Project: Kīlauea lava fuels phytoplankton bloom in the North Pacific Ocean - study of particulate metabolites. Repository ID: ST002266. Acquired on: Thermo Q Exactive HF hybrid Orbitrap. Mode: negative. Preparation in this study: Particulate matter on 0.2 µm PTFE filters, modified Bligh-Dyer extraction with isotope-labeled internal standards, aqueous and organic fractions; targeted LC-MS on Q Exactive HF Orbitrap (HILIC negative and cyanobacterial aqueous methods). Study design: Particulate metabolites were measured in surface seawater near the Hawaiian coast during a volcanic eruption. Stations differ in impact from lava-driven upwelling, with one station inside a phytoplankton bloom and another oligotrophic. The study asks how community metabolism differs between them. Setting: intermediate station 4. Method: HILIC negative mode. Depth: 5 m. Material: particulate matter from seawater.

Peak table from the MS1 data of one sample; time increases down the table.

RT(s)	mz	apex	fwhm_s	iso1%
998	228.070	9.0e4	35	-
998	211.282	7.7e4	7	-
998	206.163	7.2e4	8	-
999	109.040	2.9e5	7	-
999	61.027	2.0e5	34	-
999	91.029	1.2e5	13	-
999	145.051	1.2e5	15	-
999	60.979	1.1e5	14	-
999	134.035	7.1e4	7	-
1000	60.957	1.6e5	12	-
1001	288.832	1.6e5	82	-
1002	107.035	3.3e5	22	-
1002	60.967	2.3e5	6	-
1002	332.839	7.6e4	13	-
1002	276.880	6.9e4	6	-
1004	61.007	1.1e5	32	-
1004	328.825	8.5e4	19	-
1007	61.003	1.6e5	7	-
1008	227.779	1.0e5	13	-
1008	129.055	7.7e4	33	-
1009	237.125	1.4e5	95	-
1010	212.834	1.1e5	38	-
1010	95.979	1.1e5	30	-
1011	60.979	1.0e5	11	-
1011	169.123	7.9e4	12	-
1012	60.957	1.6e5	11	-
1012	132.867	1.1e5	38	-
1012	212.872	5.1e4	7	-
1013	61.115	3.6e5	10	-
1013	89.023	7.6e4	62	-
1014	96.976	7.3e4	13	-
1014	184.937	7.1e4	16	-
1015	114.935	3.0e5	4	-
1015	251.848	7.0e4	10	-
1016	60.870	3.5e5	6	-
1016	61.115	3.3e5	4	-
1016	61.036	1.2e5	18	-
1017	285.851	8.2e4	11	-
1017	336.847	8.2e4	16	-
1017	336.834	5.6e4	6	-
1017	60.967	2.3e5	9	-
1017	214.832	1.3e5	19	-
1017	61.037	7.8e4	5	-
1017	236.870	6.7e4	12	-
1017	276.880	5.7e4	11	-
1018	374.794	8.1e4	16	-
1018	138.937	6.5e4	5	-
1019	121.043	7.7e4	9	-
1019	134.864	7.6e4	12	-
1019	450.793	6.6e4	8	-
1021	109.941	9.3e4	92	-
1021	72.992	7.9e4	18	-
1021	239.871	7.4e4	12	-
1021	328.825	7.4e4	20	-
1021	115.003	5.3e4	14	-
1023	137.940	3.6e5	83	-
1023	154.913	5.7e4	8	-
1024	348.870	3.2e5	27	-
1024	148.961	2.2e5	54	-
1024	176.932	1.2e5	101	-
1024	256.891	7.5e4	20	-
1024	368.789	7.3e4	6	-
1025	61.027	1.8e5	27	-
1025	60.974	1.1e5	29	-
1025	350.868	9.8e4	21	-
1026	89.023	9.2e4	7	-
1027	268.899	9.4e4	14	-
1028	210.908	3.7e5	111	-
1029	114.935	3.5e5	14	-
1029	172.957	6.6e4	5	-
1030	107.035	2.2e5	7	-
1030	132.056	9.6e4	10	-
1032	284.268	1.2e5	48	-
1032	103.039	6.6e4	7	-
1032	91.029	6.3e4	6	-
1033	60.870	3.8e5	6	-
1035	312.848	1.0e5	75	-
1035	61.036	9.8e4	5	-
1036	227.784	1.2e5	19	-
1037	210.059	2.2e5	10	-
1038	214.081	2.3e5	31	-
1039	61.017	3.4e5	6	-
1039	60.967	2.9e5	8	-
1039	272.884	2.8e5	15	-
1039	109.040	1.6e5	6	-
1039	61.008	1.2e5	51	-
1039	199.170	1.1e5	7	-
1039	206.952	7.1e4	13	-
1039	211.909	5.2e4	9	-
1040	195.906	3.8e5	14	-
1040	216.854	3.0e5	12	-
1040	196.903	1.1e5	15	-
1041	114.933	3.6e5	14	-
1041	165.019	2.7e5	12	-
1041	121.029	2.3e5	26	-
1041	135.894	1.8e5	12	-
1041	196.885	8.3e4	14	-
1041	137.891	7.0e4	12	-
1042	143.915	2.6e5	23	-
1042	118.926	2.0e5	16	-
1042	61.005	1.4e5	33	-
1042	132.899	1.1e5	15	-
1042	88.987	8.6e4	19	-
1043	276.881	7.2e4	8	-
1043	217.854	7.0e4	9	-
1043	139.937	6.1e4	9	-
1044	61.036	1.7e5	10	-
1044	61.010	8.7e4	13	-
1045	316.891	1.5e5	14	-
1045	312.848	7.0e4	6	-
1045	118.932	6.5e4	6	-
1046	60.957	2.1e5	59	-
1046	132.056	1.6e5	9	-
1047	237.872	5.7e4	10	-
1048	227.780	1.3e5	37	-
1049	60.870	3.7e5	13	-
1050	268.899	9.9e4	82	-
1051	284.268	8.2e4	25	-
1051	176.956	6.8e4	18	-
1051	212.872	5.5e4	15	-
1053	226.886	2.5e5	124	-
1054	292.858	1.2e5	82	-
1054	184.007	6.8e4	24	-
1056	61.027	2.0e5	11	-
1056	60.957	1.7e5	17	-
1057	238.879	8.5e4	9	-
1060	61.115	3.8e5	4	-
1060	60.947	1.7e5	29	-
1060	61.036	1.7e5	7	-
1061	114.935	3.8e5	75	-
1062	60.974	8.2e4	4	-
1062	89.023	7.8e4	13	-
1062	237.872	5.3e4	7	-
1063	60.967	2.8e5	17	-
1064	256.237	1.1e5	74	-
1064	212.835	7.7e4	20	-
1065	112.936	2.4e5	10	-
1065	61.027	1.9e5	18	-
1066	60.974	1.2e5	29	-
1066	199.170	6.6e4	7	-
1066	96.976	6.1e4	13	-
1067	60.979	9.5e4	16	-
1067	61.004	9.2e4	8	-
1068	233.155	7.0e4	9	-
1068	238.870	6.0e4	17	-
1069	284.877	1.4e5	63	-
1069	250.145	4.9e4	8	-
1070	138.937	8.1e4	17	-
1070	276.880	5.9e4	8	-
1071	107.035	3.2e5	7	-
1072	60.869	3.7e5	4	-
1072	184.007	1.0e5	10	-
1073	61.036	1.8e5	8	-
1073	87.008	7.5e4	24	-
1074	60.957	2.0e5	17	-
1074	250.901	8.7e4	35	-
1074	140.965	5.8e4	20	-
1075	129.055	8.6e4	36	-
1075	60.966	2.7e5	6	-
1075	173.104	2.6e5	18	-
1075	61.010	1.1e5	20	-
1075	131.082	9.6e4	27	-
1075	171.138	9.2e4	26	-
1075	174.941	7.9e4	6	-
1077	290.867	6.7e4	6	-
1078	60.974	1.2e5	5	-
1078	352.812	6.1e4	12	-
1079	145.051	1.1e5	7	-
1079	237.871	6.9e4	7	-
1080	61.114	3.4e5	10	-
1080	227.784	1.2e5	34	-
1081	107.035	2.8e5	7	-
1081	61.009	1.1e5	21	-
1081	176.956	6.0e4	7	-
1082	216.897	7.9e4	8	-
1083	98.966	1.9e5	13	-
1083	61.036	1.6e5	25	-
1083	89.023	8.8e4	21	-
1083	288.832	8.4e4	16	-
1083	149.962	7.8e4	8	-
1086	60.981	2.3e5	6	-
1086	61.027	2.2e5	20	-
1086	118.941	2.0e5	19	-
1087	61.010	1.2e5	6	-
1087	241.895	6.8e4	10	-
1088	284.268	9.3e4	10	-
1088	259.879	6.5e4	14	-
1089	61.998	1.1e5	7	-
1090	210.059	2.3e5	30	-
1090	76.990	1.8e5	83	-
1090	136.891	1.1e5	31	-
1090	174.941	8.4e4	7	-
1090	129.055	8.3e4	34	-
1090	82.040	8.3e4	8	-
1092	107.035	3.2e5	17	-
1092	115.075	3.0e5	74	-
1092	68.013	2.7e5	6	-
1092	132.056	2.4e5	14	-
1092	91.029	2.1e5	12	-
1092	145.051	2.0e5	12	-
1092	82.029	1.6e5	3	-
1092	98.966	1.5e5	9	-
1092	92.024	1.4e5	4	-
1092	134.035	1.3e5	10	-
1092	123.055	8.7e4	9	-
1092	111.019	7.9e4	8	-
1092	140.965	7.3e4	10	-
1093	60.975	1.1e5	53	-
1094	149.962	1.1e5	7	-
1094	276.880	7.7e4	9	-
1094	172.957	7.6e4	9	-
1094	250.901	6.0e4	16	-
1095	238.870	7.9e4	12	-
1096	60.967	3.0e5	13	-
1096	228.070	9.6e4	14	-
1097	87.008	6.3e4	16	-
1098	157.015	2.7e5	34	-
1098	61.009	1.1e5	23	-
1098	85.028	9.6e4	18	-
1099	283.630	8.2e4	41	-
1100	125.899	3.6e5	87	-
1100	109.941	8.6e4	11	-
1102	61.017	3.1e5	8	-
1102	60.967	2.0e5	5	-
1102	151.039	7.0e4	5	-
1102	199.170	6.7e4	13	-
1103	241.895	1.0e5	12	-
1104	60.948	1.7e5	7	-
1104	283.637	9.5e4	377	-
1105	212.872	6.2e4	8	-
1106	258.883	1.3e5	18	-
1106	60.977	8.2e4	8	-
1107	339.905	3.7e5	240	-
1107	212.835	1.0e5	48	-
1108	60.870	3.2e5	4	-
1108	114.935	2.9e5	4	-
1109	61.027	2.1e5	39	-
1109	122.035	1.6e5	9	-
1110	60.967	2.3e5	8	-
1110	82.029	1.3e5	7	-
1110	60.980	1.2e5	10	-
1110	280.906	1.1e5	20	-
1110	61.004	1.1e5	23	-
1111	272.925	1.1e5	47	-
1111	172.976	6.2e4	8	-
1112	60.957	1.8e5	9	-
1112	330.859	1.1e5	14	-
1113	65.013	3.4e5	6	-
1113	132.056	3.3e5	5	-
1113	145.051	3.3e5	7	-
1113	131.035	2.7e5	10	-
1113	91.029	2.6e5	10	-
1113	92.024	2.3e5	7	-
1113	163.062	2.2e5	7	-
1113	136.051	2.2e5	7	-
1113	148.051	1.9e5	8	-
1113	61.036	1.9e5	14	-
1113	134.035	1.6e5	7	-
1113	111.019	1.4e5	12	-
1113	150.067	9.2e4	7	-
1113	123.055	7.7e4	9	-
1114	229.887	1.2e5	26	-
1114	165.019	1.1e5	49	-
1114	132.867	8.8e4	50	-
1114	107.933	6.5e4	28	-
1115	60.974	1.3e5	22	-
1115	171.138	9.1e4	29	-
1115	288.902	6.6e4	10	-
1116	214.833	1.3e5	23	-
1117	174.941	1.5e5	15	-
1117	149.962	9.4e4	35	-
1117	176.932	6.5e4	15	-
1117	324.869	5.8e4	12	-
1117	143.915	8.6e4	37	-
1117	212.872	5.7e4	8	-
1118	253.903	1.2e5	13	-
1119	114.935	3.7e5	28	-
1120	61.008	9.3e4	7	-
1121	109.941	6.9e4	27	-
1121	180.957	5.9e4	8	-
1122	61.004	1.9e5	22	-
1122	98.024	8.8e4	15	-
1124	61.010	1.2e5	16	-
1125	227.784	1.2e5	20	-
1125	228.905	6.1e4	11	-
1126	134.981	8.1e4	15	-
1126	195.919	7.7e4	14	-
1128	60.967	2.4e5	9	-
1128	249.884	1.2e5	28	-
1129	108.936	8.4e4	54	-
1130	267.867	5.3e4	7	-
1131	61.010	1.1e5	13	-
1134	276.839	1.4e5	12	-
1134	288.902	8.2e4	10	-
1135	111.019	6.9e4	12	-
1136	118.941	2.5e5	12	-
1136	227.783	1.4e5	12	-
1136	78.958	9.8e4	17	-
1137	212.835	1.2e5	66	-
1137	64.000	8.1e4	7	-
1137	294.850	6.8e4	4	-
1138	158.925	2.1e5	11	-
1138	60.957	1.7e5	8	-
1138	296.883	7.9e4	11	-
1139	109.040	3.7e5	7	-
1139	91.029	2.7e5	5	-
1139	61.027	1.9e5	19	-
1139	120.056	1.4e5	13	-
1139	229.888	1.1e5	18	-
1139	134.035	8.8e4	9	-
1139	130.040	8.6e4	12	-
1139	105.045	8.5e4	11	-
1141	68.013	2.3e5	8	-
1141	65.013	1.5e5	10	-
1141	98.024	9.8e4	8	-
1141	60.979	8.3e4	10	-
1141	283.630	7.0e4	26	-
1142	61.115	3.8e5	6	-
1142	149.008	7.2e4	11	-
1142	192.910	1.2e5	18	-
1142	87.008	8.7e4	7	-
1143	125.899	3.2e5	32	-
1143	324.855	1.1e5	49	-
1143	290.867	1.0e5	56	-
1143	240.871	9.3e4	24	-
1144	238.908	1.5e5	38	-
1144	107.933	9.4e4	12	-
1144	100.985	7.2e4	8	-
1144	136.891	5.9e4	11	-
1145	109.040	3.3e5	7	-
1145	91.029	2.4e5	4	-
1145	261.892	1.1e5	30	-
1145	149.962	6.6e4	8	-
1146	249.884	1.2e5	31	-
1146	292.858	7.4e4	14	-
1147	320.865	7.6e4	10	-
1147	172.976	6.4e4	10	-
1148	186.933	6.1e4	9	-
1150	61.027	1.6e5	6	-
1150	208.950	8.4e4	5	-
1152	346.872	3.3e5	82	-
1152	348.870	2.6e5	134	-
1152	60.975	1.4e5	7	-
1152	237.904	7.1e4	26	-
1153	228.905	1.0e5	14	-
1153	107.933	9.0e4	12	-
1154	60.966	2.5e5	21	-
1154	134.981	5.6e4	11	-
1155	330.859	8.7e4	14	-
1156	60.967	2.9e5	14	-
1156	229.888	8.4e4	12	-
1156	303.877	7.8e4	16	-
1156	233.154	7.4e4	11	-
1156	86.024	5.6e4	11	-
1157	60.957	2.0e5	51	-
1158	60.974	1.2e5	31	-
1159	214.081	3.3e5	22	-
1160	114.935	3.5e5	23	-
1160	210.059	2.1e5	29	-
1160	240.871	7.7e4	10	-
1160	284.268	6.8e4	10	-
1161	184.007	1.1e5	12	-
1161	81.045	1.0e5	7	-
1161	61.009	9.9e4	26	-
1161	208.950	8.9e4	5	-
1161	192.910	8.7e4	17	-
1161	129.055	6.8e4	10	-
1161	223.931	6.4e4	9	-
1161	237.871	5.5e4	6	-
1162	134.894	1.2e5	58	-
1162	174.940	8.4e4	34	-
1162	68.013	2.4e5	6	-
1162	91.029	2.2e5	5	-
1162	145.051	2.0e5	19	-
1162	136.051	1.8e5	9	-
1162	82.029	1.7e5	7	-
1162	132.867	5.8e4	9	-
1163	61.007	1.2e5	30	-
1163	285.877	5.5e4	11	-
1164	98.024	1.2e5	28	-
1164	165.019	9.2e4	17	-
1164	283.630	8.4e4	15	-
1165	125.899	3.5e5	70	-
1165	60.870	3.4e5	7	-
1165	60.957	2.1e5	10	-
1165	299.858	9.1e4	7	-
1166	61.027	2.0e5	30	-
1167	143.107	2.5e5	393	-
1167	98.955	6.6e4	10	-
1168	294.877	1.1e5	45	-
1168	228.905	9.7e4	12	-
1168	199.170	6.1e4	8	-
1169	91.029	2.8e5	12	-
1170	227.782	1.1e5	14	-
1170	184.007	9.6e4	38	-
1171	149.962	1.0e5	59	-
1171	85.028	6.1e4	28	-
1172	102.988	1.6e5	23	-
1172	171.138	1.0e5	57	-
1172	228.070	6.7e4	21	-
